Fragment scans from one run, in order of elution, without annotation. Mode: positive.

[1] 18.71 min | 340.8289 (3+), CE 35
| m/z | rel. int. |
|---|---|
| 325.720 | 20 |
| 331.685 | 6 |
| 438.376 | 9 |
| 452.371 | 10 |
| 461.389 | 100 |
| 475.378 | 8 |

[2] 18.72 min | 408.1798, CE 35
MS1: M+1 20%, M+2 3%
| m/z | rel. int. |
|---|---|
| 162.148 | 22 |
| 262.014 | 61 |
| 279.049 | 100 |
| 333.113 | 17 |

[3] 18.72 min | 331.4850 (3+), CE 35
| m/z | rel. int. |
|---|---|
| 306.322 | 11 |
| 315.734 | 21 |
| 316.370 | 29 |
| 322.298 | 16 |
| 396.790 | 13 |
| 424.274 | 12 |
| 438.353 | 11 |
| 447.216 | 22 |
| 461.336 | 100 |
| 475.286 | 24 |

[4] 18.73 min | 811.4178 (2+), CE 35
| m/z | rel. int. |
|---|---|
| 666.039 | 24 |
| 680.063 | 67 |
| 680.857 | 8 |
| 722.300 | 9 |
| 723.087 | 14 |
| 727.639 | 7 |
| 736.532 | 100 |
| 737.420 | 22 |
| 788.004 | 15 |
| 788.854 | 5 |
| 793.158 | 8 |
| 994.377 | 6 |
| 1065.472 | 10 |
| 1066.424 | 7 |
| 1164.386 | 18 |
| 1165.411 | 15 |
| 1221.497 | 9 |
| 1222.507 | 7 |

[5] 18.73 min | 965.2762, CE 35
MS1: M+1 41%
| m/z | rel. int. |
|---|---|
| 394.473 | 29 |
| 538.334 | 27 |
| 605.350 | 24 |
| 613.975 | 23 |
| 641.141 | 14 |
| 706.435 | 33 |
| 721.035 | 82 |
| 757.732 | 61 |
| 777.128 | 32 |
| 790.652 | 31 |
| 807.910 | 19 |
| 893.294 | 11 |
| 921.207 | 44 |
| 921.841 | 100 |
| 927.880 | 30 |
| 932.210 | 18 |
| 946.256 | 54 |
| 947.686 | 11 |

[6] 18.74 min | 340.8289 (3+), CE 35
| m/z | rel. int. |
|---|---|
| 325.618 | 19 |
| 331.667 | 5 |
| 438.336 | 9 |
| 452.303 | 9 |
| 461.385 | 100 |
| 475.281 | 7 |

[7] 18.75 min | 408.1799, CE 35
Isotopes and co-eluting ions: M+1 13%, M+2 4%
| m/z | rel. int. |
|---|---|
| 162.098 | 19 |
| 259.055 | 6 |
| 260.068 | 7 |
| 262.187 | 52 |
| 279.044 | 100 |
| 333.112 | 15 |

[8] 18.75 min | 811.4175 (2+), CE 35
| m/z | rel. int. |
|---|---|
| 666.156 | 27 |
| 666.918 | 6 |
| 680.082 | 72 |
| 680.998 | 16 |
| 722.666 | 18 |
| 727.652 | 6 |
| 736.605 | 100 |
| 737.432 | 22 |
| 788.090 | 18 |
| 793.146 | 7 |
| 793.901 | 5 |
| 1065.416 | 9 |
| 1066.418 | 6 |
| 1164.412 | 19 |
| 1165.474 | 15 |
| 1166.514 | 5 |
| 1221.491 | 11 |
| 1222.479 | 10 |

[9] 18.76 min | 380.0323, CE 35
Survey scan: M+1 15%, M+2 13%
| m/z | rel. int. |
|---|---|
| 310.180 | 10 |
| 311.135 | 31 |
| 311.964 | 100 |

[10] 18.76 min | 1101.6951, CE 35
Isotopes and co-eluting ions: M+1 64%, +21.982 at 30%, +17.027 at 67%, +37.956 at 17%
| m/z | rel. int. |
|---|---|
| 339.251 | 6 |
| 485.292 | 17 |
| 486.128 | 12 |
| 504.305 | 5 |
| 607.285 | 13 |
| 632.222 | 5 |
| 647.182 | 28 |
| 665.252 | 100 |
| 891.275 | 4 |
| 892.341 | 6 |
| 988.511 | 4 |
| 1043.435 | 20 |
| 1083.502 | 25 |

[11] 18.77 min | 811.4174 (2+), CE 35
| m/z | rel. int. |
|---|---|
| 665.992 | 22 |
| 666.864 | 5 |
| 680.011 | 61 |
| 680.925 | 12 |
| 722.263 | 7 |
| 723.091 | 15 |
| 727.580 | 6 |
| 736.523 | 100 |
| 737.444 | 16 |
| 788.031 | 14 |
| 793.558 | 7 |
| 1065.417 | 9 |
| 1066.483 | 6 |
| 1164.485 | 21 |
| 1165.458 | 13 |
| 1166.483 | 4 |
| 1221.495 | 10 |
| 1222.539 | 5 |

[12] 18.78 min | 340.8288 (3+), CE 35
| m/z | rel. int. |
|---|---|
| 325.549 | 23 |
| 331.690 | 6 |
| 438.152 | 9 |
| 447.367 | 4 |
| 452.341 | 10 |
| 461.375 | 100 |
| 475.320 | 8 |

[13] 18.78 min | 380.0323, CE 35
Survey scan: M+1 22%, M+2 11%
| m/z | rel. int. |
|---|---|
| 310.133 | 10 |
| 311.174 | 36 |
| 312.013 | 100 |

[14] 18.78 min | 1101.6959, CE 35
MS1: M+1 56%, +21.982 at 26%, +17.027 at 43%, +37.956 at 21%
| m/z | rel. int. |
|---|---|
| 339.137 | 6 |
| 485.253 | 15 |
| 486.235 | 11 |
| 504.213 | 6 |
| 514.192 | 4 |
| 607.314 | 8 |
| 632.269 | 4 |
| 647.327 | 35 |
| 665.155 | 100 |
| 745.265 | 5 |
| 834.275 | 4 |
| 891.509 | 7 |
| 892.407 | 5 |
| 1043.434 | 17 |
| 1083.478 | 22 |

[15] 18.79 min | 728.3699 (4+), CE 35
| m/z | rel. int. |
|---|---|
| 389.134 | 30 |
| 523.077 | 32 |
| 546.911 | 73 |
| 558.969 | 55 |
| 587.152 | 29 |
| 588.375 | 41 |
| 708.482 | 32 |
| 712.810 | 48 |
| 714.904 | 70 |
| 815.465 | 30 |
| 853.494 | 47 |
| 875.314 | 100 |
| 876.160 | 48 |
| 883.976 | 38 |
| 911.181 | 69 |
| 961.125 | 37 |
| 961.936 | 28 |
| 1276.184 | 48 |

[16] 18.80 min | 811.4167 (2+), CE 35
| m/z | rel. int. |
|---|---|
| 666.100 | 24 |
| 679.985 | 70 |
| 680.922 | 12 |
| 722.637 | 20 |
| 727.681 | 6 |
| 736.525 | 100 |
| 737.470 | 21 |
| 787.954 | 14 |
| 788.769 | 5 |
| 792.984 | 6 |
| 793.908 | 5 |
| 1065.429 | 9 |
| 1066.434 | 5 |
| 1164.476 | 22 |
| 1165.449 | 15 |
| 1166.513 | 4 |
| 1221.512 | 10 |
| 1222.515 | 7 |

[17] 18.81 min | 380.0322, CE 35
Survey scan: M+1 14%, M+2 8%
| m/z | rel. int. |
|---|---|
| 310.003 | 9 |
| 310.956 | 33 |
| 311.942 | 100 |

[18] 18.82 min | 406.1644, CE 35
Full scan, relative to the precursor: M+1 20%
| m/z | rel. int. |
|---|---|
| 259.070 | 100 |
| 388.120 | 4 |

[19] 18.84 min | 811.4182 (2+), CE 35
| m/z | rel. int. |
|---|---|
| 666.082 | 20 |
| 666.939 | 6 |
| 680.083 | 68 |
| 680.949 | 11 |
| 722.306 | 6 |
| 723.002 | 15 |
| 727.686 | 6 |
| 736.581 | 100 |
| 737.458 | 16 |
| 788.110 | 16 |
| 1065.382 | 9 |
| 1066.422 | 6 |
| 1164.510 | 19 |
| 1165.503 | 16 |
| 1166.555 | 4 |
| 1221.533 | 11 |
| 1222.506 | 8 |

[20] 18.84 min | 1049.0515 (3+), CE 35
| m/z | rel. int. |
|---|---|
| 991.598 | 17 |
| 992.467 | 13 |
| 993.628 | 13 |
| 994.422 | 15 |
| 1011.558 | 14 |
| 1012.624 | 12 |
| 1014.400 | 17 |
| 1017.862 | 41 |
| 1018.719 | 25 |
| 1021.310 | 35 |
| 1023.630 | 52 |
| 1024.553 | 17 |
| 1027.351 | 100 |
| 1028.073 | 42 |
| 1030.073 | 14 |
| 1436.129 | 12 |
| 1459.022 | 13 |
| 1490.689 | 22 |

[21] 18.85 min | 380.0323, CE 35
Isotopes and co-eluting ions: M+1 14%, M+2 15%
| m/z | rel. int. |
|---|---|
| 310.013 | 8 |
| 310.984 | 28 |
| 311.963 | 100 |

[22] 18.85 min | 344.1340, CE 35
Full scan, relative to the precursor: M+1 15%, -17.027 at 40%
| m/z | rel. int. |
|---|---|
| 147.063 | 75 |
| 165.049 | 100 |
| 180.022 | 9 |
| 182.063 | 8 |
| 309.051 | 10 |

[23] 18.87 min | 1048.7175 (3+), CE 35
| m/z | rel. int. |
|---|---|
| 973.847 | 15 |
| 986.780 | 11 |
| 988.471 | 17 |
| 994.122 | 27 |
| 994.788 | 12 |
| 1002.106 | 17 |
| 1008.580 | 19 |
| 1014.458 | 49 |
| 1015.797 | 25 |
| 1017.738 | 32 |
| 1018.476 | 12 |
| 1021.337 | 32 |
| 1023.576 | 32 |
| 1024.256 | 12 |
| 1027.333 | 100 |
| 1033.194 | 13 |
| 1435.654 | 11 |
| 1491.482 | 13 |

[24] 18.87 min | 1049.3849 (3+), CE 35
| m/z | rel. int. |
|---|---|
| 978.931 | 36 |
| 986.559 | 30 |
| 989.553 | 25 |
| 994.370 | 23 |
| 1008.824 | 30 |
| 1009.730 | 33 |
| 1011.717 | 24 |
| 1014.961 | 33 |
| 1015.859 | 23 |
| 1018.231 | 63 |
| 1021.578 | 69 |
| 1023.513 | 37 |
| 1024.138 | 37 |
| 1027.423 | 100 |
| 1028.119 | 95 |
| 1379.055 | 30 |
| 1436.108 | 23 |
| 1491.179 | 33 |

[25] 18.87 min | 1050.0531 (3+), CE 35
| m/z | rel. int. |
|---|---|
| 994.861 | 35 |
| 1001.269 | 22 |
| 1002.604 | 25 |
| 1012.178 | 26 |
| 1012.885 | 17 |
| 1014.960 | 34 |
| 1016.080 | 20 |
| 1018.488 | 53 |
| 1021.823 | 38 |
| 1022.591 | 40 |
| 1024.078 | 38 |
| 1024.877 | 35 |
| 1027.785 | 100 |
| 1028.474 | 88 |
| 1034.243 | 17 |
| 1436.869 | 20 |
| 1491.652 | 24 |
| 1492.597 | 20 |

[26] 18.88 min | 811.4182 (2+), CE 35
| m/z | rel. int. |
|---|---|
| 666.078 | 30 |
| 666.878 | 6 |
| 680.033 | 100 |
| 680.951 | 14 |
| 722.629 | 25 |
| 723.453 | 7 |
| 728.007 | 7 |
| 736.288 | 79 |
| 736.987 | 92 |
| 788.109 | 29 |
| 793.406 | 15 |
| 994.398 | 8 |
| 1065.422 | 11 |
| 1066.477 | 9 |
| 1164.468 | 29 |
| 1165.471 | 19 |
| 1221.515 | 15 |
| 1222.451 | 12 |

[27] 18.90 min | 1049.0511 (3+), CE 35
| m/z | rel. int. |
|---|---|
| 963.284 | 34 |
| 965.475 | 28 |
| 966.472 | 33 |
| 973.380 | 24 |
| 991.513 | 24 |
| 994.818 | 27 |
| 1002.699 | 23 |
| 1014.149 | 40 |
| 1016.378 | 24 |
| 1018.142 | 76 |
| 1018.926 | 26 |
| 1021.481 | 55 |
| 1023.918 | 54 |
| 1027.257 | 100 |
| 1027.963 | 23 |
| 1379.015 | 27 |
| 1436.406 | 25 |
| 1490.896 | 32 |

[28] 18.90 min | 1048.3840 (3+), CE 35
| m/z | rel. int. |
|---|---|
| 969.018 | 14 |
| 972.919 | 15 |
| 992.071 | 18 |
| 996.095 | 19 |
| 997.111 | 15 |
| 1012.093 | 13 |
| 1014.174 | 19 |
| 1015.527 | 17 |
| 1017.778 | 40 |
| 1021.319 | 39 |
| 1023.527 | 46 |
| 1024.628 | 12 |
| 1027.227 | 100 |
| 1377.985 | 18 |
| 1403.462 | 16 |
| 1435.451 | 21 |
| 1456.683 | 13 |
| 1490.789 | 18 |

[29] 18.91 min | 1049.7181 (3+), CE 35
| m/z | rel. int. |
|---|---|
| 964.286 | 17 |
| 994.745 | 29 |
| 1002.059 | 21 |
| 1009.533 | 28 |
| 1011.874 | 17 |
| 1012.686 | 18 |
| 1015.559 | 18 |
| 1018.421 | 30 |
| 1019.131 | 24 |
| 1021.534 | 35 |
| 1022.500 | 23 |
| 1024.448 | 35 |
| 1027.596 | 100 |
| 1028.443 | 49 |
| 1306.852 | 16 |
| 1378.607 | 21 |
| 1404.251 | 22 |
| 1491.567 | 24 |

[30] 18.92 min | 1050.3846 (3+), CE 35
| m/z | rel. int. |
|---|---|
| 974.240 | 16 |
| 993.674 | 16 |
| 995.444 | 28 |
| 1003.310 | 30 |
| 1009.598 | 30 |
| 1015.970 | 20 |
| 1018.901 | 43 |
| 1019.724 | 24 |
| 1022.092 | 35 |
| 1022.752 | 31 |
| 1024.886 | 37 |
| 1027.726 | 22 |
| 1028.444 | 100 |
| 1380.028 | 18 |
| 1437.404 | 16 |
| 1454.988 | 18 |
| 1489.931 | 17 |
| 1492.348 | 17 |

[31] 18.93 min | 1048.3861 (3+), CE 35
| m/z | rel. int. |
|---|---|
| 969.463 | 28 |
| 993.697 | 31 |
| 994.509 | 35 |
| 1000.703 | 27 |
| 1001.826 | 26 |
| 1005.533 | 30 |
| 1011.745 | 25 |
| 1012.567 | 31 |
| 1013.829 | 29 |
| 1017.798 | 100 |
| 1020.827 | 37 |
| 1021.688 | 45 |
| 1023.409 | 41 |
| 1024.233 | 56 |
| 1027.297 | 98 |
| 1028.157 | 69 |
| 1435.647 | 42 |
| 1490.430 | 58 |

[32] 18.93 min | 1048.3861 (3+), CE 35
| m/z | rel. int. |
|---|---|
| 988.365 | 21 |
| 994.273 | 29 |
| 1000.637 | 19 |
| 1008.188 | 20 |
| 1010.498 | 15 |
| 1011.948 | 19 |
| 1015.347 | 28 |
| 1017.626 | 53 |
| 1021.162 | 38 |
| 1021.864 | 15 |
| 1023.632 | 47 |
| 1027.073 | 100 |
| 1027.819 | 23 |
| 1360.058 | 16 |
| 1378.281 | 17 |
| 1392.417 | 16 |
| 1435.655 | 22 |
| 1490.678 | 28 |

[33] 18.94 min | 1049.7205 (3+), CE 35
| m/z | rel. int. |
|---|---|
| 988.722 | 36 |
| 994.854 | 32 |
| 1002.738 | 46 |
| 1008.774 | 27 |
| 1009.630 | 33 |
| 1012.464 | 20 |
| 1015.745 | 27 |
| 1018.407 | 73 |
| 1021.566 | 23 |
| 1022.322 | 48 |
| 1023.932 | 34 |
| 1024.864 | 31 |
| 1027.617 | 100 |
| 1028.552 | 47 |
| 1030.168 | 32 |
| 1407.462 | 27 |
| 1449.449 | 21 |
| 1482.897 | 20 |

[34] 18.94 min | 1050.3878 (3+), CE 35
| m/z | rel. int. |
|---|---|
| 973.799 | 13 |
| 980.528 | 14 |
| 986.034 | 11 |
| 995.206 | 41 |
| 997.250 | 14 |
| 1003.360 | 11 |
| 1013.169 | 17 |
| 1015.224 | 17 |
| 1016.161 | 13 |
| 1018.551 | 13 |
| 1019.372 | 13 |
| 1021.582 | 12 |
| 1022.359 | 23 |
| 1023.331 | 13 |
| 1024.544 | 31 |
| 1028.478 | 100 |
| 1437.511 | 27 |
| 1491.876 | 15 |

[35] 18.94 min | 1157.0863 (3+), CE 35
| m/z | rel. int. |
|---|---|
| 951.477 | 75 |
| 1098.664 | 100 |
| 1100.885 | 92 |

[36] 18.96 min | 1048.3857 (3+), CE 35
| m/z | rel. int. |
|---|---|
| 969.248 | 23 |
| 988.560 | 22 |
| 992.321 | 18 |
| 994.502 | 32 |
| 1000.818 | 19 |
| 1008.199 | 19 |
| 1011.829 | 29 |
| 1014.250 | 36 |
| 1017.392 | 22 |
| 1018.283 | 51 |
| 1021.430 | 47 |
| 1022.095 | 37 |
| 1023.285 | 29 |
| 1024.419 | 31 |
| 1027.277 | 100 |
| 1027.990 | 63 |
| 1033.258 | 17 |
| 1435.682 | 20 |

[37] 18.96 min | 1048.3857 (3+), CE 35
| m/z | rel. int. |
|---|---|
| 967.273 | 19 |
| 991.998 | 29 |
| 994.104 | 36 |
| 997.523 | 19 |
| 1008.433 | 25 |
| 1011.618 | 19 |
| 1012.285 | 14 |
| 1014.271 | 20 |
| 1015.467 | 39 |
| 1017.800 | 28 |
| 1021.286 | 65 |
| 1023.527 | 43 |
| 1027.128 | 100 |
| 1027.901 | 16 |
| 1378.137 | 17 |
| 1426.598 | 15 |
| 1435.739 | 24 |
| 1490.814 | 35 |

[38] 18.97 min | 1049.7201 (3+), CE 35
| m/z | rel. int. |
|---|---|
| 988.940 | 15 |
| 994.745 | 40 |
| 1001.240 | 23 |
| 1002.655 | 24 |
| 1009.027 | 18 |
| 1009.910 | 15 |
| 1012.234 | 19 |
| 1018.308 | 47 |
| 1019.054 | 17 |
| 1021.874 | 42 |
| 1023.813 | 46 |
| 1024.496 | 24 |
| 1027.673 | 100 |
| 1028.488 | 29 |
| 1378.701 | 18 |
| 1436.101 | 16 |
| 1454.254 | 17 |
| 1492.553 | 19 |

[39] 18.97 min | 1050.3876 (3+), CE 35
| m/z | rel. int. |
|---|---|
| 973.989 | 16 |
| 989.314 | 29 |
| 993.741 | 23 |
| 995.288 | 40 |
| 1009.531 | 22 |
| 1012.551 | 17 |
| 1015.360 | 35 |
| 1016.362 | 24 |
| 1018.842 | 52 |
| 1022.304 | 73 |
| 1024.644 | 40 |
| 1025.411 | 21 |
| 1028.101 | 100 |
| 1028.812 | 40 |
| 1031.740 | 20 |
| 1034.217 | 18 |
| 1437.123 | 25 |
| 1493.132 | 20 |

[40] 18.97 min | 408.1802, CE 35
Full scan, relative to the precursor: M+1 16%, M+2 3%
| m/z | rel. int. |
|---|---|
| 162.106 | 22 |
| 262.002 | 44 |
| 279.085 | 100 |
| 333.088 | 8 |

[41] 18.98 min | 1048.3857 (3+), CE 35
| m/z | rel. int. |
|---|---|
| 971.263 | 26 |
| 994.099 | 19 |
| 994.791 | 17 |
| 1000.762 | 23 |
| 1002.560 | 21 |
| 1012.125 | 18 |
| 1014.268 | 33 |
| 1017.778 | 58 |
| 1018.704 | 19 |
| 1021.155 | 30 |
| 1022.127 | 14 |
| 1023.731 | 36 |
| 1025.042 | 17 |
| 1027.299 | 100 |
| 1028.073 | 19 |
| 1364.637 | 13 |
| 1435.696 | 22 |
| 1490.651 | 15 |

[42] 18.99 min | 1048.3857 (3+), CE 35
| m/z | rel. int. |
|---|---|
| 957.801 | 17 |
| 970.520 | 19 |
| 988.536 | 13 |
| 991.603 | 18 |
| 994.102 | 21 |
| 1000.555 | 14 |
| 1002.310 | 17 |
| 1008.438 | 16 |
| 1011.748 | 18 |
| 1014.373 | 15 |
| 1015.480 | 15 |
| 1017.690 | 49 |
| 1021.037 | 18 |
| 1021.646 | 38 |
| 1023.429 | 30 |
| 1027.183 | 100 |
| 1435.499 | 28 |
| 1491.045 | 13 |

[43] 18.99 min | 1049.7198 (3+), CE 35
| m/z | rel. int. |
|---|---|
| 973.561 | 17 |
| 989.191 | 19 |
| 992.517 | 14 |
| 994.886 | 27 |
| 1002.495 | 12 |
| 1009.432 | 15 |
| 1012.750 | 20 |
| 1014.583 | 23 |
| 1017.773 | 14 |
| 1018.504 | 27 |
| 1021.605 | 20 |
| 1024.325 | 36 |
| 1027.701 | 100 |
| 1028.516 | 30 |
| 1378.599 | 12 |
| 1436.152 | 22 |
| 1491.613 | 21 |
| 1492.294 | 13 |

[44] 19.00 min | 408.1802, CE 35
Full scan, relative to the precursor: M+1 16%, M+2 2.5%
| m/z | rel. int. |
|---|---|
| 162.058 | 20 |
| 262.025 | 43 |
| 279.074 | 100 |
| 333.158 | 8 |

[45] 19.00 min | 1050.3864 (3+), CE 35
| m/z | rel. int. |
|---|---|
| 986.390 | 18 |
| 994.916 | 27 |
| 1002.153 | 19 |
| 1009.200 | 17 |
| 1012.829 | 25 |
| 1013.671 | 18 |
| 1015.176 | 27 |
| 1016.099 | 21 |
| 1018.623 | 45 |
| 1019.515 | 19 |
| 1022.248 | 74 |
| 1023.028 | 28 |
| 1024.409 | 44 |
| 1025.229 | 32 |
| 1027.788 | 20 |
| 1028.432 | 100 |
| 1379.918 | 15 |
| 1492.263 | 23 |

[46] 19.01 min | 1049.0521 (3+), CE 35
| m/z | rel. int. |
|---|---|
| 961.413 | 11 |
| 993.862 | 14 |
| 994.632 | 24 |
| 996.322 | 10 |
| 1000.581 | 11 |
| 1008.039 | 21 |
| 1012.270 | 18 |
| 1014.441 | 23 |
| 1015.410 | 10 |
| 1018.231 | 24 |
| 1021.266 | 19 |
| 1021.981 | 11 |
| 1023.658 | 17 |
| 1027.555 | 100 |
| 1031.367 | 11 |
| 1375.629 | 10 |
| 1482.113 | 11 |
| 1491.088 | 11 |

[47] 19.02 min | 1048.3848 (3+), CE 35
| m/z | rel. int. |
|---|---|
| 979.119 | 13 |
| 987.218 | 14 |
| 987.917 | 16 |
| 988.782 | 17 |
| 992.545 | 20 |
| 994.064 | 26 |
| 1008.749 | 16 |
| 1012.152 | 27 |
| 1014.311 | 28 |
| 1015.437 | 19 |
| 1017.822 | 39 |
| 1021.365 | 23 |
| 1023.504 | 33 |
| 1027.217 | 100 |
| 1306.125 | 14 |
| 1406.433 | 14 |
| 1435.633 | 30 |
| 1490.639 | 30 |

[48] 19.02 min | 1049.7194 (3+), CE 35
| m/z | rel. int. |
|---|---|
| 988.652 | 20 |
| 994.735 | 63 |
| 1002.484 | 22 |
| 1003.441 | 30 |
| 1008.462 | 24 |
| 1012.045 | 27 |
| 1013.096 | 24 |
| 1014.783 | 52 |
| 1017.953 | 49 |
| 1018.629 | 63 |
| 1021.875 | 41 |
| 1023.849 | 60 |
| 1024.686 | 32 |
| 1027.461 | 100 |
| 1028.242 | 74 |
| 1030.300 | 22 |
| 1436.071 | 24 |
| 1491.467 | 33 |

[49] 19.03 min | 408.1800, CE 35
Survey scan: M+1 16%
| m/z | rel. int. |
|---|---|
| 162.114 | 22 |
| 259.057 | 4 |
| 260.204 | 7 |
| 261.310 | 10 |
| 262.047 | 38 |
| 279.075 | 100 |
| 333.182 | 8 |

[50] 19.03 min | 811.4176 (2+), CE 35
| m/z | rel. int. |
|---|---|
| 665.822 | 12 |
| 666.531 | 15 |
| 680.079 | 69 |
| 681.026 | 12 |
| 722.357 | 6 |
| 722.972 | 15 |
| 736.577 | 100 |
| 737.461 | 16 |
| 788.109 | 13 |
| 788.923 | 6 |
| 793.113 | 6 |
| 1065.411 | 10 |
| 1066.569 | 6 |
| 1164.483 | 17 |
| 1165.484 | 14 |
| 1166.480 | 4 |
| 1221.487 | 8 |
| 1222.481 | 9 |

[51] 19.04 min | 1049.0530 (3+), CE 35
| m/z | rel. int. |
|---|---|
| 958.195 | 19 |
| 994.543 | 19 |
| 999.589 | 14 |
| 1002.551 | 35 |
| 1009.414 | 13 |
| 1013.711 | 14 |
| 1014.545 | 13 |
| 1018.123 | 31 |
| 1020.973 | 16 |
| 1021.626 | 50 |
| 1023.648 | 28 |
| 1027.351 | 100 |
| 1028.216 | 36 |
| 1032.952 | 12 |
| 1355.333 | 13 |
| 1428.462 | 14 |
| 1436.430 | 20 |
| 1459.157 | 17 |

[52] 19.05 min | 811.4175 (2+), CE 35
| m/z | rel. int. |
|---|---|
| 666.104 | 22 |
| 680.054 | 71 |
| 680.996 | 10 |
| 722.328 | 8 |
| 723.000 | 13 |
| 727.660 | 5 |
| 736.557 | 100 |
| 737.462 | 14 |
| 788.099 | 16 |
| 793.136 | 5 |
| 793.923 | 5 |
| 994.417 | 5 |
| 1065.397 | 9 |
| 1066.445 | 6 |
| 1164.472 | 21 |
| 1165.523 | 14 |
| 1221.491 | 11 |
| 1222.514 | 8 |

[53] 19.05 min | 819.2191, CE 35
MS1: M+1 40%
| m/z | rel. int. |
|---|---|
| 333.104 | 74 |
| 363.158 | 13 |
| 495.111 | 48 |
| 656.714 | 20 |
| 666.214 | 13 |
| 679.589 | 27 |
| 680.246 | 77 |
| 688.402 | 22 |
| 722.195 | 13 |
| 736.365 | 38 |
| 744.625 | 24 |
| 746.731 | 22 |
| 775.029 | 14 |
| 777.788 | 45 |
| 778.491 | 18 |
| 784.485 | 19 |
| 786.562 | 100 |
| 801.035 | 32 |

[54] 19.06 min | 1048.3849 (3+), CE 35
| m/z | rel. int. |
|---|---|
| 947.945 | 11 |
| 966.679 | 9 |
| 973.126 | 14 |
| 981.517 | 13 |
| 988.157 | 10 |
| 994.189 | 28 |
| 1002.144 | 24 |
| 1008.363 | 14 |
| 1011.705 | 13 |
| 1014.306 | 15 |
| 1015.325 | 20 |
| 1017.819 | 38 |
| 1021.078 | 25 |
| 1023.499 | 35 |
| 1027.269 | 100 |
| 1325.670 | 10 |
| 1435.800 | 22 |
| 1490.659 | 23 |

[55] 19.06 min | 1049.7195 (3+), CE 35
| m/z | rel. int. |
|---|---|
| 972.953 | 18 |
| 990.816 | 17 |
| 994.293 | 28 |
| 1000.805 | 22 |
| 1002.902 | 20 |
| 1008.507 | 29 |
| 1014.704 | 30 |
| 1015.550 | 21 |
| 1018.359 | 57 |
| 1019.082 | 30 |
| 1021.912 | 38 |
| 1024.083 | 49 |
| 1025.156 | 17 |
| 1027.628 | 100 |
| 1028.406 | 38 |
| 1436.113 | 22 |
| 1460.306 | 21 |
| 1492.098 | 28 |

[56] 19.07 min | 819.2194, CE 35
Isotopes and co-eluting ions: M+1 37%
| m/z | rel. int. |
|---|---|
| 333.151 | 100 |
| 363.186 | 11 |
| 495.074 | 89 |
| 656.625 | 12 |
| 665.753 | 17 |
| 666.609 | 17 |
| 680.048 | 62 |
| 704.060 | 20 |
| 722.542 | 23 |
| 736.094 | 45 |
| 737.005 | 45 |
| 744.297 | 29 |
| 745.017 | 19 |
| 777.910 | 52 |
| 786.229 | 74 |
| 787.103 | 48 |
| 801.129 | 29 |
| 802.026 | 12 |

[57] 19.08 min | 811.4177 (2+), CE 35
| m/z | rel. int. |
|---|---|
| 665.812 | 10 |
| 666.498 | 11 |
| 680.039 | 63 |
| 680.890 | 12 |
| 722.608 | 15 |
| 723.571 | 5 |
| 727.678 | 7 |
| 736.552 | 100 |
| 737.456 | 15 |
| 787.726 | 6 |
| 788.533 | 12 |
| 793.037 | 8 |
| 994.353 | 5 |
| 1065.429 | 9 |
| 1164.466 | 19 |
| 1165.500 | 12 |
| 1221.461 | 10 |
| 1222.440 | 7 |

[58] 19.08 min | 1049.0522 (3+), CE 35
| m/z | rel. int. |
|---|---|
| 957.552 | 23 |
| 985.957 | 28 |
| 991.877 | 30 |
| 992.671 | 25 |
| 1001.595 | 21 |
| 1012.331 | 36 |
| 1014.470 | 37 |
| 1017.483 | 48 |
| 1018.136 | 51 |
| 1021.182 | 46 |
| 1022.174 | 33 |
| 1023.620 | 26 |
| 1024.360 | 45 |
| 1027.452 | 100 |
| 1028.178 | 52 |
| 1403.443 | 21 |
| 1436.254 | 28 |
| 1491.349 | 35 |

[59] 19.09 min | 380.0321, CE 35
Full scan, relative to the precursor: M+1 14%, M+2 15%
| m/z | rel. int. |
|---|---|
| 309.964 | 6 |
| 311.150 | 30 |
| 311.937 | 100 |

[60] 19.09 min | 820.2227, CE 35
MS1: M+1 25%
| m/z | rel. int. |
|---|---|
| 333.249 | 45 |
| 334.095 | 25 |
| 495.117 | 64 |
| 496.247 | 46 |
| 657.016 | 40 |
| 679.458 | 42 |
| 680.740 | 43 |
| 737.253 | 69 |
| 738.258 | 39 |
| 746.646 | 61 |
| 747.374 | 30 |
| 769.075 | 54 |
| 778.479 | 41 |
| 779.148 | 48 |
| 784.331 | 49 |
| 786.947 | 32 |
| 787.638 | 100 |
| 797.538 | 35 |

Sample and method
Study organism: Spinacia oleracea
Instrument: LTQ-FT (Thermo Fisher Scientific)
Run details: treatment: no film; organism: Spinacia oleracea; cultivar: Wasesaradaakari; tissue: leaf
